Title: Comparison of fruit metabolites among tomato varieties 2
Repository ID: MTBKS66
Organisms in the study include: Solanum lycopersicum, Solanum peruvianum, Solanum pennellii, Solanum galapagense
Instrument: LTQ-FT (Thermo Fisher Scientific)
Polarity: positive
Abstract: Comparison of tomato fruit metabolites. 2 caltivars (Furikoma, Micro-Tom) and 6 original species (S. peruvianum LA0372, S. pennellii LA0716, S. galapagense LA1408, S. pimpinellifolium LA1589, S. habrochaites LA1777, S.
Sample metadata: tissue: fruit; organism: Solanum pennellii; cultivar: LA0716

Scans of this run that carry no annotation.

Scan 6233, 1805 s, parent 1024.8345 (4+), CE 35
major (>40%):
521.2749 682.5313 693.9354 694.6412 715.0709 735.6182 787.3026 862.6835 992.5913
moderate (10-40%):
979.1514

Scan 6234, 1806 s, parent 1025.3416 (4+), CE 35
major (>40%):
745.4082 821.9672 950.9707 1228.0801 1340.8192
moderate (10-40%):
819.3243 851.4799 895.2073 1008.0815 1108.0680

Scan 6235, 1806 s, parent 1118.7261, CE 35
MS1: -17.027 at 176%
major (>40%):
488.1089 666.2623 786.5341 902.8276 956.4655 971.3696 1074.5396
moderate (10-40%):
926.2277 955.4191 1082.4220

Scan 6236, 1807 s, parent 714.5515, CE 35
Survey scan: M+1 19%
major (>40%):
696.5397
moderate (10-40%):
485.1603 503.3444 534.4355 537.4053 551.8181 558.8755 573.3997 583.7652 697.4081

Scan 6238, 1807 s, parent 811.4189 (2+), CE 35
major (>40%):
680.2267 736.9811
moderate (10-40%):
666.1992 681.0103 723.0376 788.4889 1165.5228
minor (<10%):
736.3456 793.6548 1222.4897

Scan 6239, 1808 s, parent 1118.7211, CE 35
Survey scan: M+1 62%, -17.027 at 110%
major (>40%):
480.2947 793.2871 907.7043 924.9750
moderate (10-40%):
709.3781 946.4933 956.4478 1046.2109 1058.5383

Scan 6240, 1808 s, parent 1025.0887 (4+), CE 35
major (>40%):
807.5082 844.5259 864.2555 875.3679 993.1924 1006.2297 1127.0236 1134.6555
moderate (10-40%):
924.9028 997.7690

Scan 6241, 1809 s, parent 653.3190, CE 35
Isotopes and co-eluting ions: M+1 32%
major (>40%):
635.2892
moderate (10-40%):
209.1212 283.1915 353.1523 427.3199 491.2747 509.2047 572.3450
minor (<10%):
579.5895 617.2509

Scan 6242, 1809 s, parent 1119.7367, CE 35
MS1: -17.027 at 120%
major (>40%):
625.4095 679.2019 685.2028 795.1337 796.1060 822.4893 828.3778 955.9218 1058.0099
moderate (10-40%):
585.4953

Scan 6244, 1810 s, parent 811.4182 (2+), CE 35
major (>40%):
680.2371 736.7359
moderate (10-40%):
666.2795 680.9742 722.7477 737.4837 788.5259 794.1376 1165.5798
minor (<10%):
1164.6068

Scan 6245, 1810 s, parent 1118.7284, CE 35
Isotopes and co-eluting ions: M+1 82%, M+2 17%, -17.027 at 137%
major (>40%):
1100.3210
moderate (10-40%):
458.3230 662.3364 673.4948 680.1997 746.4939 794.1218 822.3765 956.2729 986.5464

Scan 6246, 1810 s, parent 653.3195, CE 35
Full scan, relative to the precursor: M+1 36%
major (>40%):
283.2509 491.2569 635.3999
moderate (10-40%):
208.9523 353.2890 409.2980 427.3390 509.2606 572.1265 621.3761

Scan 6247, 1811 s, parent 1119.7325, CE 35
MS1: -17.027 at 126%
major (>40%):
859.5277 891.5789 946.2344 1009.3312 1101.8215
moderate (10-40%):
381.2070 482.3434 951.3931 956.9865 1056.6140

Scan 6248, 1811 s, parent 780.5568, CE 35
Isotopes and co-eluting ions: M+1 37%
major (>40%):
545.6920 762.4539
moderate (10-40%):
421.3305 520.5311 548.7278 554.1896 605.5233 685.4211 697.6182 746.3617

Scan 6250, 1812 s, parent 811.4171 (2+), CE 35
major (>40%):
680.2260 736.5581 737.2237
moderate (10-40%):
666.2322 681.0224 722.8013 788.5953 1165.6118
minor (<10%):
793.6063 1066.5564

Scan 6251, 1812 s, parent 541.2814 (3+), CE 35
major (>40%):
736.5487
moderate (10-40%):
491.3954 509.7292
minor (<10%):
497.8967 525.6929 680.1362

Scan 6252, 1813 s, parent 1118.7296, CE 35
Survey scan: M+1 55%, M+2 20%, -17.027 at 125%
major (>40%):
681.4813 775.0320 882.6334 1002.5471 1031.8765 1100.6860
moderate (10-40%):
535.2206 659.3101

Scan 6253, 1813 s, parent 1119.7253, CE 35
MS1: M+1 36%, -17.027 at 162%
major (>40%):
805.0154 826.4778 948.5848 957.1469
moderate (10-40%):
425.3551 872.6869

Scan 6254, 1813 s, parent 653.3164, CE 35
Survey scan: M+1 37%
major (>40%):
635.2468
moderate (10-40%):
283.1827 353.1777 427.2835 491.2052 509.3757
minor (<10%):
317.1040 409.1639 508.7438 572.2476

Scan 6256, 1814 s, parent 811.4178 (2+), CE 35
major (>40%):
680.5119 737.0961
moderate (10-40%):
666.2391 722.9327 736.4932 788.5226 1165.4626
minor (<10%):
679.8495 1066.4852 1222.5293

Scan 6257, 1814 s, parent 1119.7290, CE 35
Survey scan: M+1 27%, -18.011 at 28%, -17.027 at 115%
major (>40%):
614.0901
moderate (10-40%):
665.5162 727.8954 795.3303 930.1144 957.4420 1073.5458
minor (<10%):
1087.2969

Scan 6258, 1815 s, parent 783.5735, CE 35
major (>40%):
621.4281 765.3626
moderate (10-40%):
503.2709 520.2627 560.0974 603.0025 643.8521 644.5427 685.1004 751.1826

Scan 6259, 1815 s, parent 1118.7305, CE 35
major (>40%):
860.0255 945.6189 1082.6527
moderate (10-40%):
858.6360 898.3846 931.4337 1100.7100

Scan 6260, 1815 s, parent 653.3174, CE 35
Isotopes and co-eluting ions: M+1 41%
major (>40%):
635.2910
moderate (10-40%):
283.2038 353.3273 417.0192 491.3031 509.2587 572.2354
minor (<10%):
191.2406 209.0812 427.0194

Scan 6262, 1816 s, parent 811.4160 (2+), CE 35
major (>40%):
680.3847 736.9590
moderate (10-40%):
666.2305 722.9193 788.4246 1165.5239
minor (<10%):
737.9224 793.6568 1066.4026 1164.5552

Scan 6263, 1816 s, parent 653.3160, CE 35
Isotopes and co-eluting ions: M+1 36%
major (>40%):
283.1935 509.2780 572.2115 635.2423
moderate (10-40%):
353.2898 396.4288 427.1545 491.2649 579.2875 617.3423

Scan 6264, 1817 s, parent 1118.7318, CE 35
major (>40%):
430.5218 681.5103 766.0206 812.0916
moderate (10-40%):
665.4502 1082.6870 1090.4523

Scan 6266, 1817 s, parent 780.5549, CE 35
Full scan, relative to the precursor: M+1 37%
major (>40%):
553.8560 632.7775 697.4255
moderate (10-40%):
379.1257 597.4976 618.1896 748.4130 757.2092 762.1541 763.4886

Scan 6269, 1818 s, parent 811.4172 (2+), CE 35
major (>40%):
680.2319 736.8235
moderate (10-40%):
666.2513 680.9774 722.7767 737.6098 788.4761 1165.5178
minor (<10%):
1164.4034 1222.5872

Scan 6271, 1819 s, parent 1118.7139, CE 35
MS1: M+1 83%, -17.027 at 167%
major (>40%):
634.4298 665.2017 758.9934 794.5168
moderate (10-40%):
553.3617

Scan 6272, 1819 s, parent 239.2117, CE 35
major (>40%):
133.0768 198.0404 208.1040 221.2539
moderate (10-40%):
123.1216 162.9756 193.1124 197.1561 203.1769 219.2209

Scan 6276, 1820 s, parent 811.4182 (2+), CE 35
major (>40%):
680.2421 737.0475
moderate (10-40%):
666.2498 681.0980 722.7957 736.4422 788.5391 1165.5836
minor (<10%):
793.8216 1164.5507

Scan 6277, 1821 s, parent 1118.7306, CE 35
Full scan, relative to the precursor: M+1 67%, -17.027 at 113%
major (>40%):
341.1315 680.4468 1031.9399 1100.6316
moderate (10-40%):
497.3510 556.4633 892.7571

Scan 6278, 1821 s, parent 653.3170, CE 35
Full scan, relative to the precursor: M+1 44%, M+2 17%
major (>40%):
283.2984 491.1700 509.2221 635.3133
moderate (10-40%):
353.2191 427.1105 473.2883 572.4572 593.4462 617.2692

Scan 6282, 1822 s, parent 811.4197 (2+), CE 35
major (>40%):
680.4449 736.7862
moderate (10-40%):
666.2231 722.8113 737.4634 788.5406 793.6216 1165.5205
minor (<10%):
679.8411 1222.5508

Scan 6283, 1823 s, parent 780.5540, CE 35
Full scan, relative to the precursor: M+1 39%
major (>40%):
502.3994 526.7079 618.3885 697.4716 710.1084
moderate (10-40%):
245.2822 500.5980 520.3657 585.5808 762.5592

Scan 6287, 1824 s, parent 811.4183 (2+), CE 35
major (>40%):
736.9639
moderate (10-40%):
679.9603 680.5801 722.9529 788.5544 1165.5276
minor (<10%):
666.2674 728.1219 793.9865 1222.5066

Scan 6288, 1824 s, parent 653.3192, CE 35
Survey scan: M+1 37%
major (>40%):
635.3196
moderate (10-40%):
283.1943 353.0304 427.2379 491.3815 509.2681 572.0576 593.5520
minor (<10%):
191.0313 473.3489

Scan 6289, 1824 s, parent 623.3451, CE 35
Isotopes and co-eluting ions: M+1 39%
major (>40%):
605.3098
moderate (10-40%):
267.2414 411.2709 461.2514 479.3249 569.4282 587.3176
minor (<10%):
211.1006 283.1415 395.3079

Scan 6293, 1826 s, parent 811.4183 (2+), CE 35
major (>40%):
680.2180 736.7654
moderate (10-40%):
666.4531 680.9244 722.8384 737.3780 788.4822 793.6395 1165.4991
minor (<10%):
1066.4454

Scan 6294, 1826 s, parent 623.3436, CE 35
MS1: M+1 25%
major (>40%):
587.2555 605.2205
moderate (10-40%):
267.2689 411.2784 461.3803 479.2706 557.4285 569.3364
minor (<10%):
269.2941 395.2216

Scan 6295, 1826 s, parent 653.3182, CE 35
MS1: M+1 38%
major (>40%):
283.1966 635.3664
moderate (10-40%):
209.0915 427.3153 455.1719 491.3375 509.3513 572.3755
minor (<10%):
413.2136 441.2300

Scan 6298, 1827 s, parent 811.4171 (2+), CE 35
major (>40%):
680.2559 736.7683
moderate (10-40%):
666.3608 680.9941 722.9999 737.4797 788.4584 793.9922 1165.5128
minor (<10%):
1222.4924

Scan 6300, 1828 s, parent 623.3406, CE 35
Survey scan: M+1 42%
major (>40%):
587.3076 605.2667
moderate (10-40%):
211.1865 267.2079 283.1757 411.3068 461.3953 479.2639 569.2568
minor (<10%):
395.2817

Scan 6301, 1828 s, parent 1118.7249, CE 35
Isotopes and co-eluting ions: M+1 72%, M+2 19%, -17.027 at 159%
major (>40%):
938.3676 956.4138 1100.3317
moderate (10-40%):
475.1099 545.3252 987.5793 1054.4172 1068.7292
minor (<10%):
554.4861

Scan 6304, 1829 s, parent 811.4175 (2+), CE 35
major (>40%):
680.2301 736.7532
moderate (10-40%):
666.2222 681.0602 722.7204 737.4573 788.2670 793.6049 1165.4786
minor (<10%):
1164.4608

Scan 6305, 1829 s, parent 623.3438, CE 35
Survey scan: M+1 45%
major (>40%):
461.3085 587.3099 605.2610
moderate (10-40%):
211.2179 283.1744 395.2216 411.3174 479.2329 569.3306
minor (<10%):
503.3110

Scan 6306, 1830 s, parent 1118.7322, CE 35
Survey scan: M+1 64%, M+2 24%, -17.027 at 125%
major (>40%):
414.4120 485.2890 611.1244 745.3290 804.9684 1020.2654 1100.8456
moderate (10-40%):
794.2829 834.3881 993.8704

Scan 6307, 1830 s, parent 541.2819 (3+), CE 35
major (>40%):
736.5146
moderate (10-40%):
491.3239
minor (<10%):
497.8436 509.6517 525.6429 680.1013 737.4731

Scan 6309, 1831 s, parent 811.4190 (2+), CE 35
major (>40%):
680.2384 736.7835
moderate (10-40%):
666.5573 681.0012 722.9916 737.4861 788.5210 1165.5529
minor (<10%):
794.1367 1164.4976

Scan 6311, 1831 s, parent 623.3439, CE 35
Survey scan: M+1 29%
major (>40%):
461.3723 587.4111 605.2547
moderate (10-40%):
211.2147 267.2748 283.1678 411.1600 479.3777 569.3073
minor (<10%):
269.2800

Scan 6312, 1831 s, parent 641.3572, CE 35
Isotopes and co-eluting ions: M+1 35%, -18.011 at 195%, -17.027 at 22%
major (>40%):
429.3543 609.3836 613.2509 623.2420
moderate (10-40%):
195.1528 292.0771 397.1346 448.2712
minor (<10%):
597.0595 614.3237

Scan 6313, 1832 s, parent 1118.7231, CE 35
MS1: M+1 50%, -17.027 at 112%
major (>40%):
371.3167 486.1290 959.1045 974.8647
moderate (10-40%):
681.2469 857.2181 956.1437

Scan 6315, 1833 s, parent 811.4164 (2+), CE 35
major (>40%):
680.2292 736.7348
moderate (10-40%):
666.2184 680.9791 722.7978 737.4272 788.5929 793.6445 1165.5281
minor (<10%):
1066.4290

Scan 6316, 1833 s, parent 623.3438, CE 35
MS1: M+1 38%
major (>40%):
461.3675 587.3554 605.3399
moderate (10-40%):
211.2263 267.1540 283.2966 395.1952 411.1937 479.3212 569.3120

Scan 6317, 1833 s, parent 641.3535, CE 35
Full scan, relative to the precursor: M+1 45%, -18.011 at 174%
major (>40%):
429.2084 613.2304 623.2729
moderate (10-40%):
397.1554 448.2224 597.3415 609.3126 614.2670
minor (<10%):
195.0372 292.2252

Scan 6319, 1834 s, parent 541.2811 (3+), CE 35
major (>40%):
736.5324
moderate (10-40%):
491.3475
minor (<10%):
497.9012 509.7372 525.6856 680.1152 737.3998

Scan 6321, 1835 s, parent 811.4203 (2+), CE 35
major (>40%):
680.4198 737.0118
moderate (10-40%):
666.1500 722.8267 736.3432 788.4987 1164.5592 1165.5305
minor (<10%):
793.9973 1222.5437

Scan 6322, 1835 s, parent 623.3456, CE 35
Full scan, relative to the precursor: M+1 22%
major (>40%):
461.2975 587.2943 605.2370
moderate (10-40%):
211.2121 283.2340 395.3073 411.3071 479.2817 551.3616 569.2997

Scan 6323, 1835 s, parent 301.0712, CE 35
major (>40%):
286.1064
minor (<10%):
287.1346

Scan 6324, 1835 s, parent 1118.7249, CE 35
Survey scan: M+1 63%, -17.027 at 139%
major (>40%):
779.4911 793.7569 877.3433 907.3326 955.2664
moderate (10-40%):
551.3301 648.3879 874.5084 924.7438 1037.2194

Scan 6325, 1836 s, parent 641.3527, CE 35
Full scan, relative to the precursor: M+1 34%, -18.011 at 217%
major (>40%):
429.2390 613.1860 623.2820
moderate (10-40%):
292.3074 397.2703 448.2695 597.1542 609.2885
minor (<10%):
195.1750 430.3565

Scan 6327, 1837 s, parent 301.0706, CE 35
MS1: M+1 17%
major (>40%):
286.1048
minor (<10%):
287.1631

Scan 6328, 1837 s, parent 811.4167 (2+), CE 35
major (>40%):
736.9422
moderate (10-40%):
680.5030 722.9655 788.3769 1165.4656
minor (<10%):
666.6555 679.8805 789.0323 1164.5712 1222.5353

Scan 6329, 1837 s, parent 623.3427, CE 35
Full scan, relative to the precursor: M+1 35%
major (>40%):
461.3093 587.2502 605.2889
moderate (10-40%):
211.2518 283.2117 411.3007 479.2270 569.2582
minor (<10%):
267.2384 355.2334

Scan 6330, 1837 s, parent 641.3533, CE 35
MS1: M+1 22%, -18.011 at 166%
major (>40%):
429.3218 613.2596 623.2335
moderate (10-40%):
292.1849 397.2444 448.1506 466.0673 597.2011 609.0823 614.3265

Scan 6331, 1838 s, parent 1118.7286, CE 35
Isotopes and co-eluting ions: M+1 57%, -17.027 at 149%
major (>40%):
627.3805 794.4624 895.1010 956.2933 1026.1898 1101.7402
moderate (10-40%):
414.4396 646.7172 870.3184 1100.3264

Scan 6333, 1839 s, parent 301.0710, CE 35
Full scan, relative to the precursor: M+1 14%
major (>40%):
286.0372
minor (<10%):
287.1455

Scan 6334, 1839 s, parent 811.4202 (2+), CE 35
major (>40%):
680.2617 736.8049
moderate (10-40%):
666.5630 680.9985 723.0629 737.5079 788.5081 1164.5420 1165.5779
minor (<10%):
1222.5549

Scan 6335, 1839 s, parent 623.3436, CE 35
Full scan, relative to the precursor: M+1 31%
major (>40%):
461.2979 479.2433 587.2741 605.3091
moderate (10-40%):
211.1395 267.1480 283.2479 411.1827 569.2834
minor (<10%):
355.2208

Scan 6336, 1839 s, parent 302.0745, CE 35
major (>40%):
287.1200
minor (<10%):
286.3166 288.1719

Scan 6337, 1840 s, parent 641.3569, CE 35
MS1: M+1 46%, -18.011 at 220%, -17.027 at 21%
major (>40%):
429.2176 613.2390 623.2743
moderate (10-40%):
397.1822 448.2502 597.0849 609.2320
minor (<10%):
466.2250 608.3849 614.2934

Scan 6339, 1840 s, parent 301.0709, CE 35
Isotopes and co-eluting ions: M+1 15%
major (>40%):
286.0881
minor (<10%):
287.2018

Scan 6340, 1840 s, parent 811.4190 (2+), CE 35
major (>40%):
680.2421 736.8358
moderate (10-40%):
666.1480 680.9667 722.9321 737.5743 788.5405 1164.6362 1165.5557
minor (<10%):
1222.5369

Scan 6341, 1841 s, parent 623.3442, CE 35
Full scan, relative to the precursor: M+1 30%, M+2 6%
major (>40%):
461.3290 479.3682 587.3087 605.3495
moderate (10-40%):
267.1826 269.3250 283.2197 411.1573 551.3813 569.2676

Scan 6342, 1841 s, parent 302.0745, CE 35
major (>40%):
287.1117
minor (<10%):
286.3408 288.0771

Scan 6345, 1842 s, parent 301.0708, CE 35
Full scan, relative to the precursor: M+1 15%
major (>40%):
286.0408
minor (<10%):
287.1395

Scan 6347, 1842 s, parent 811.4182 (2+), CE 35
major (>40%):
680.3574 736.9310
moderate (10-40%):
666.5120 723.0567 788.4622 1165.5400
minor (<10%):
737.8507 793.9233 1164.5513 1222.5704

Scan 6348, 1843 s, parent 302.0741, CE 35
major (>40%):
287.1240
moderate (10-40%):
286.3062

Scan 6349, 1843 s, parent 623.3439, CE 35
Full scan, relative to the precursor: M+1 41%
major (>40%):
461.3197 479.2744 587.2883 605.3124
moderate (10-40%):
211.2219 267.2134 283.2442 395.2403 411.2299 569.3178

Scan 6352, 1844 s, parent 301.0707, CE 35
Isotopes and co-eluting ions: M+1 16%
major (>40%):
286.0919
minor (<10%):
287.1143

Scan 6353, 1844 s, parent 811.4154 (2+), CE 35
major (>40%):
680.2559 736.7529
moderate (10-40%):
666.5591 680.9205 722.8478 737.4692 788.5674 793.7354 1165.4989
minor (<10%):
1164.6294

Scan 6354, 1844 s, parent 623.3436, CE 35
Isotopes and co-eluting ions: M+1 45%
major (>40%):
461.2715 587.3242 605.2238
moderate (10-40%):
211.1908 267.1940 283.1889 395.3038 411.2788 479.2136 569.2972

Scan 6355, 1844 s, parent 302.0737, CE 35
major (>40%):
287.1011
minor (<10%):
286.1137 288.1937

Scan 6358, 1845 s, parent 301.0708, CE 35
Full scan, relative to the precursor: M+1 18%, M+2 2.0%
major (>40%):
286.0491
minor (<10%):
287.1325

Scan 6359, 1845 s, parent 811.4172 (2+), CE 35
major (>40%):
680.4714 736.9161
moderate (10-40%):
666.3834 722.8073 788.5154 1165.4967
minor (<10%):
793.9985 1066.5188 1164.4895 1222.5839

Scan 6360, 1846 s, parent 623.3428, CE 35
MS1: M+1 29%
major (>40%):
461.3210 587.3169 605.2357
moderate (10-40%):
211.2063 283.2798 395.2486 411.2377 479.2636 551.3885 569.2210

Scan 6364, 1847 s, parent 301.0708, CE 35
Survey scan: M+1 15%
major (>40%):
286.1198
minor (<10%):
287.2152

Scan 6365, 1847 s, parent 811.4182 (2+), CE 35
major (>40%):
680.2625 736.7690 737.4716
moderate (10-40%):
666.2272 680.9404 722.9716 788.3881 1165.5154 1222.4651
minor (<10%):
794.1265

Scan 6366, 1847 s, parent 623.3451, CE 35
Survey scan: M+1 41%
major (>40%):
461.3615 587.4097 605.3618
moderate (10-40%):
211.1687 267.2570 283.2406 411.2394 479.1787 551.3912 569.3664

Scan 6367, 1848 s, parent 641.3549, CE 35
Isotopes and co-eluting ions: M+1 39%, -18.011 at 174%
major (>40%):
429.2433 613.1900 623.1557
moderate (10-40%):
397.3079 448.2515 597.2599 609.3758 614.2581
minor (<10%):
195.1266 292.1645

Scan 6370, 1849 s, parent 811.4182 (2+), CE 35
major (>40%):
680.2521 736.7570 737.4719
moderate (10-40%):
666.5859 680.9851 722.7830 788.3932 1165.5400
minor (<10%):
1066.4163 1164.4982

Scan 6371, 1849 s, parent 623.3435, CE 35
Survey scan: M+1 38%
major (>40%):
461.2794 587.2804 605.2685
moderate (10-40%):
211.1750 267.1826 355.3171 411.3309 479.2936 551.4009 569.3478

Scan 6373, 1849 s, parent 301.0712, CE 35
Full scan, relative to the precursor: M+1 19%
major (>40%):
286.0970
minor (<10%):
287.1942

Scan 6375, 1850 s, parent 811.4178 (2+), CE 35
major (>40%):
680.4084 736.7640
moderate (10-40%):
722.7748 737.4623 788.3943 1165.5684
minor (<10%):
666.2223 793.9445 1066.5306 1164.6084

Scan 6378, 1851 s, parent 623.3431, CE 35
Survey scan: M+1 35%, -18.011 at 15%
major (>40%):
461.2976 587.3477 605.2366
moderate (10-40%):
269.1227 355.2084 395.3588 411.1926 479.2977 557.3070 569.2635

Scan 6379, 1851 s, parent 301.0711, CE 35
major (>40%):
286.0369

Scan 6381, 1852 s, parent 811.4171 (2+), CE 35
major (>40%):
680.3924 736.9371
moderate (10-40%):
666.1725 723.0064 788.6121 1165.5682
minor (<10%):
681.4349 793.5893 1164.4750 1222.5432

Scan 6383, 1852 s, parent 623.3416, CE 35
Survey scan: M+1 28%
major (>40%):
461.2659 479.3036 587.3212 605.2569
moderate (10-40%):
269.2595 283.2700 355.1388 411.2955 551.2576 569.2586

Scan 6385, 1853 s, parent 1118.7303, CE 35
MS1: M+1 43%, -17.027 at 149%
major (>40%):
956.2397 1012.7222
moderate (10-40%):
600.2645 680.2972 838.1493 1091.7915
